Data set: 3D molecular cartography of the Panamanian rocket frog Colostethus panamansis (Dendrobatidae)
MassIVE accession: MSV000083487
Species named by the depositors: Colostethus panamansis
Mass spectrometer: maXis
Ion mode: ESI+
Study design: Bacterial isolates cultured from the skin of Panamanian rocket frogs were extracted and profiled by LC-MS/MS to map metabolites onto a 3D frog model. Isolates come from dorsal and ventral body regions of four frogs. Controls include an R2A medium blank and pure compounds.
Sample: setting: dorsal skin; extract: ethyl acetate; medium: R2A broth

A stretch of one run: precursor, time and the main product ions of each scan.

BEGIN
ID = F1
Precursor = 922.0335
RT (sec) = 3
m/z, Rel. Int.
644.015, 100
713.993, 45
320.990, 43
339.869, 33
598.103, 33
285.944, 31
634.658, 31
300.939, 30
622.019, 30
END

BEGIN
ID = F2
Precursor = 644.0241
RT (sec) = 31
m/z, Rel. Int.
602.033, 100
495.129, 25
513.870, 22
557.724, 22
515.842, 22
END

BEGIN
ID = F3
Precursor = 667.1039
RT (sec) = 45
m/z, Rel. Int.
622.026, 100
623.023, 17
540.004, 11
477.980, 5
571.208, 4
467.841, 4
624.054, 3
END

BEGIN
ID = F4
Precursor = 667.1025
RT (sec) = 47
m/z, Rel. Int.
622.032, 100
621.970, 13
623.041, 10
540.028, 6
539.991, 6
END

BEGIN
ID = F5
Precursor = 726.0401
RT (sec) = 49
m/z, Rel. Int.
602.020, 100
708.011, 51
690.003, 40
709.021, 24
540.003, 13
667.989, 13
710.018, 13
622.034, 11
582.022, 10
705.974, 10
689.003, 9
692.013, 9
601.939, 9
623.037, 8
688.037, 8
690.990, 7
562.007, 7
707.030, 6
459.976, 6
685.983, 6
687.996, 6
505.043, 6
END

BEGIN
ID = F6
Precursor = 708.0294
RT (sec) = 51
m/z, Rel. Int.
602.021, 100
582.015, 35
622.033, 27
690.009, 26
603.021, 19
706.012, 17
539.996, 14
690.989, 12
688.003, 12
669.997, 12
705.970, 12
477.994, 10
517.999, 10
644.995, 8
583.019, 8
689.026, 7
562.006, 6
457.990, 6
604.034, 5
646.020, 5
685.997, 5
455.990, 5
END

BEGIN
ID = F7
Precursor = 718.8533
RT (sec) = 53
m/z, Rel. Int.
242.924, 100
226.952, 40
378.901, 18
174.937, 12
258.901, 10
244.925, 10
106.951, 10
362.923, 8
310.909, 8
122.926, 7
446.888, 7
243.931, 6
158.966, 5
274.875, 4
260.895, 4
176.936, 4
END

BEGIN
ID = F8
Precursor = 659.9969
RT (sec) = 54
m/z, Rel. Int.
242.926, 100
226.953, 61
258.902, 46
190.914, 36
122.923, 33
378.906, 23
174.944, 22
274.876, 19
236.905, 17
320.871, 17
304.895, 16
275.897, 14
158.963, 13
462.871, 12
326.880, 12
288.924, 12
244.923, 11
106.950, 10
260.896, 10
394.869, 9
362.918, 9
464.853, 8
END

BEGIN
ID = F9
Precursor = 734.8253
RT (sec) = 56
m/z, Rel. Int.
242.926, 100
258.900, 75
122.925, 34
226.952, 26
174.937, 18
190.912, 16
378.901, 14
394.877, 14
260.899, 13
274.874, 10
244.924, 8
326.889, 8
310.912, 8
462.862, 8
106.951, 7
446.889, 7
192.912, 4
243.926, 4
124.922, 4
158.963, 4
362.928, 3
206.887, 3
END

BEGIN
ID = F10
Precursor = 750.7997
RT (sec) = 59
m/z, Rel. Int.
258.900, 100
242.925, 62
122.924, 54
274.873, 31
190.911, 20
394.879, 17
260.899, 14
378.903, 13
226.950, 12
326.887, 10
174.937, 9
462.867, 9
410.850, 8
342.861, 6
446.892, 6
276.871, 6
206.886, 5
478.842, 5
124.924, 4
244.922, 4
396.878, 4
362.926, 4
END

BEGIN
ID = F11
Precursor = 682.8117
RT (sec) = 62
m/z, Rel. Int.
258.898, 100
122.923, 93
242.924, 60
190.911, 47
274.871, 39
124.921, 15
260.893, 15
174.936, 14
206.883, 12
276.867, 11
394.873, 9
378.899, 7
244.925, 7
410.839, 5
462.865, 5
106.949, 5
259.906, 4
192.910, 4
226.949, 4
158.961, 4
446.895, 4
342.860, 3
END

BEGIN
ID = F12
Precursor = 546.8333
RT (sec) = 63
m/z, Rel. Int.
122.923, 100
258.898, 34
190.911, 30
242.924, 21
124.921, 15
174.937, 9
274.871, 9
106.951, 8
192.909, 7
226.949, 4
206.886, 4
260.899, 3
END
